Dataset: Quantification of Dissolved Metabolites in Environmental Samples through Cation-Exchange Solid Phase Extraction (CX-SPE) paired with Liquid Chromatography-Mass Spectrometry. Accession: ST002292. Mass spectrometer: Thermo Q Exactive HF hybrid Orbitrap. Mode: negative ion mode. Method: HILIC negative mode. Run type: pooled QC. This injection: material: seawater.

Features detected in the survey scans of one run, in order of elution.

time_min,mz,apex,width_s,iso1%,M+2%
9.87,76.003,6.0e4,15,-,-
9.87,94.996,5.3e4,67,-,-
9.88,61.017,3.1e5,10,-,-
9.88,94.931,5.4e4,32,-,-
9.88,212.236,5.3e4,21,-,-
9.90,117.018,2.1e5,10,-,-
9.91,87.019,1.3e5,13,-,-
9.91,196.064,8.7e4,20,-,-
9.91,262.094,7.4e4,20,-,-
9.91,201.015,6.8e4,11,-,-
9.91,125.899,6.1e4,53,-,-
9.91,229.084,4.6e4,20,-,-
9.91,255.100,4.5e4,16,-,-
9.91,123.067,4.0e4,21,-,-
9.91,229.063,4.0e4,22,-,-
9.93,207.030,8.7e4,9,-,-
9.93,203.056,8.5e4,10,-,-
9.93,122.002,4.7e4,7,-,-
9.93,307.065,4.3e4,6,-,-
9.95,179.997,7.8e4,8,-,-
9.95,97.971,6.6e4,9,-,-
9.95,459.140,4.6e4,16,-,-
9.95,163.039,4.4e4,8,-,-
9.96,167.053,8.5e4,6,-,-
9.96,222.098,4.6e4,8,-,-
9.96,84.044,4.5e4,33,-,-
9.98,122.035,2.6e5,13,-,-
9.98,149.046,1.6e5,28,-,-
9.98,108.019,1.4e5,19,-,-
9.98,190.073,1.2e5,19,-,-
9.98,111.019,1.1e5,7,-,-
9.98,216.089,9.4e4,9,-,-
9.98,119.060,7.7e4,16,-,-
9.98,142.040,5.0e4,23,-,-
9.98,151.051,4.8e4,18,-,-
9.98,132.019,4.8e4,7,-,-
9.98,141.030,4.4e4,15,-,-
9.98,95.060,4.3e4,49,-,-
9.98,158.035,4.1e4,29,-,-
9.99,61.017,3.0e5,6,-,-
9.99,146.071,1.7e5,13,-,-
9.99,90.009,1.4e5,15,-,-
9.99,116.024,1.2e5,12,-,-
9.99,196.064,6.8e4,25,-,-
9.99,211.073,5.5e4,17,-,-
9.99,172.070,5.4e4,25,-,-
9.99,193.073,5.1e4,15,-,-
9.99,94.040,5.0e4,11,-,-
9.99,117.045,4.9e4,42,-,-
9.99,79.029,4.7e4,11,-,-
9.99,155.035,4.6e4,21,-,-
9.99,182.047,4.5e4,6,-,-
9.99,147.044,4.4e4,7,-,-
9.99,93.045,3.9e4,8,-,-
10.01,344.040,2.2e5,11,-,-
10.02,109.941,7.1e4,84,-,-
10.05,172.970,6.3e4,12,-,-
10.05,227.040,4.9e4,11,-,-
10.07,212.133,7.2e4,23,-,-
10.09,101.060,1.3e5,130,-,-
10.09,211.913,7.1e4,6,-,-
10.09,164.035,5.5e4,41,-,-
10.09,254.097,4.5e4,8,-,-
10.10,177.981,3.3e5,9,-,-
10.10,122.035,2.1e5,4,-,-
10.10,221.023,1.4e5,9,-,-
10.10,76.987,6.1e4,11,-,-
10.10,297.153,4.3e4,38,-,-
10.10,212.239,4.1e4,7,-,-
10.12,212.018,6.8e4,67,-,-
10.13,226.010,1.1e5,13,-,-
10.13,223.003,6.5e4,9,-,-
10.15,253.093,3.3e5,10,-,-
10.15,337.906,1.3e5,105,-,-
10.15,289.070,1.2e5,11,-,-
10.15,167.053,9.7e4,39,-,-
10.15,291.067,4.8e4,8,-,-
10.15,117.091,3.9e4,9,-,-
10.18,153.981,5.3e4,10,-,-
10.18,227.036,5.0e4,15,-,-
10.20,114.935,1.5e5,36,-,-
10.21,61.010,4.5e4,12,-,-
10.23,243.100,6.9e4,9,-,-
10.23,218.105,5.1e4,16,-,-
10.23,199.073,5.0e4,10,-,-
10.23,200.057,4.9e4,38,-,-
10.23,242.104,4.3e4,54,-,-
10.23,329.125,4.0e4,76,-,-
10.23,176.057,3.9e4,9,-,-
10.26,76.987,6.3e4,12,-,-
10.26,76.003,6.1e4,9,-,-
10.26,115.014,5.9e4,6,-,-
10.26,205.073,5.2e4,9,-,-
10.26,148.062,4.6e4,9,-,-
10.26,94.004,4.5e4,12,-,-
10.26,162.030,4.0e4,59,-,-
10.27,108.019,1.6e5,9,-,-
10.27,227.032,6.0e4,31,-,-
10.29,122.035,2.5e5,23,-,-
10.29,165.040,7.5e4,40,-,-
10.29,79.029,4.9e4,7,-,-
10.29,88.039,4.8e4,8,-,-
10.31,145.983,4.3e4,16,-,-
10.34,560.876,7.0e4,19,-,-
10.35,61.005,6.5e4,21,-,-
10.35,258.921,4.6e4,50,-,-
10.35,151.051,4.5e4,10,-,-
10.39,85.028,3.2e5,17,-,-
10.39,154.061,1.9e5,12,-,-
10.39,61.027,7.7e4,13,-,-
10.42,312.012,9.4e4,44,-,-
10.42,136.948,4.7e4,63,-,-
10.45,197.083,4.0e4,5,-,-
10.46,154.061,2.4e5,12,-,-
10.46,61.116,1.6e5,33,-,-
10.48,155.058,1.4e5,24,-,-
10.48,179.034,5.5e4,7,-,-
10.50,196.064,6.1e4,15,-,-
10.50,143.555,3.9e4,10,-,-
10.51,95.984,4.8e4,13,-,-
10.51,118.008,4.0e4,13,-,-
10.53,125.899,6.0e4,14,-,-
10.54,288.120,2.2e5,20,14,-
10.54,61.004,4.8e4,14,-,-
10.56,154.959,6.7e4,115,-,-
10.58,108.995,4.7e4,75,-,-
10.59,234.921,1.1e5,113,-,-
10.59,250.948,8.0e4,13,-,-
10.59,112.014,4.2e4,30,-,-
10.61,155.009,9.7e4,9,-,-
10.62,199.007,6.2e4,21,-,-
10.62,138.940,4.1e4,10,-,-
10.64,234.932,6.1e4,11,-,-
10.67,328.925,3.9e4,10,-,-
10.69,114.004,1.9e5,10,-,-
10.69,207.992,7.2e4,10,-,-
10.70,229.018,2.0e5,9,16,-
10.70,184.019,7.3e4,8,-,-
10.70,61.028,4.7e4,10,-,-
10.72,167.053,6.2e4,8,-,-
10.72,169.052,5.6e4,9,-,-
10.72,185.045,5.5e4,40,-,-
10.72,115.029,4.4e4,21,-,-
10.73,122.035,2.3e5,9,-,-
10.73,108.056,1.3e5,25,-,-
10.73,176.046,5.4e4,15,-,-
10.75,65.997,3.0e5,30,-,-
10.75,173.045,2.3e5,24,-,-
10.75,108.019,1.6e5,8,-,-
10.75,91.058,1.5e5,16,-,-
10.75,114.019,1.4e5,196,-,-
10.75,114.935,1.3e5,14,-,-
10.75,76.987,6.9e4,11,-,-
10.75,76.003,5.5e4,8,-,-
10.75,227.028,5.4e4,23,-,-
10.75,93.019,4.8e4,11,-,-
10.77,131.045,1.4e5,22,-,-
10.77,94.931,4.1e4,8,-,-
10.80,141.000,1.4e5,7,-,-
10.80,137.046,4.5e4,24,-,-
10.81,145.061,2.4e5,22,-,-
10.81,167.053,7.8e4,6,-,-
10.81,196.054,5.8e4,14,-,-
10.81,94.997,5.8e4,10,-,-
10.81,61.004,4.1e4,8,-,-
10.81,471.943,4.1e4,13,-,-
10.83,130.050,1.4e5,16,-,-
10.83,143.034,1.0e5,11,-,-
10.83,94.963,4.8e4,12,-,-
10.85,76.003,6.5e4,13,-,-
10.85,189.040,5.0e4,36,-,-
10.85,99.044,4.9e4,27,-,-
10.85,125.071,4.3e4,25,-,-
10.85,162.030,3.9e4,26,-,-
10.86,94.029,1.4e5,141,-,-
10.88,138.019,1.4e5,158,-,-
10.89,145.985,6.3e4,5,-,-
10.89,122.975,4.2e4,16,-,-
10.91,214.080,2.6e5,238,-,-
10.91,90.009,2.2e5,7,-,-
10.91,144.056,2.0e5,20,-,-
10.91,116.024,1.4e5,18,-,-
10.91,127.050,9.6e4,31,-,-
10.91,196.001,9.5e4,11,-,-
10.91,165.077,9.0e4,31,-,-
10.91,93.045,7.1e4,15,-,-
10.91,243.100,6.8e4,38,-,-
10.91,212.016,6.8e4,44,-,-
10.91,230.105,5.6e4,19,-,-
10.91,183.008,5.4e4,8,-,-
10.91,211.007,5.3e4,8,-,-
10.91,199.073,5.2e4,24,-,-
10.91,164.065,5.2e4,11,-,-
10.91,196.063,5.2e4,26,-,-
10.91,149.054,5.0e4,19,-,-
10.91,197.083,4.8e4,9,-,-
10.91,149.082,4.8e4,11,-,-
10.91,188.093,4.7e4,20,-,-
10.91,251.105,4.2e4,20,-,-
10.91,158.035,4.1e4,24,-,-
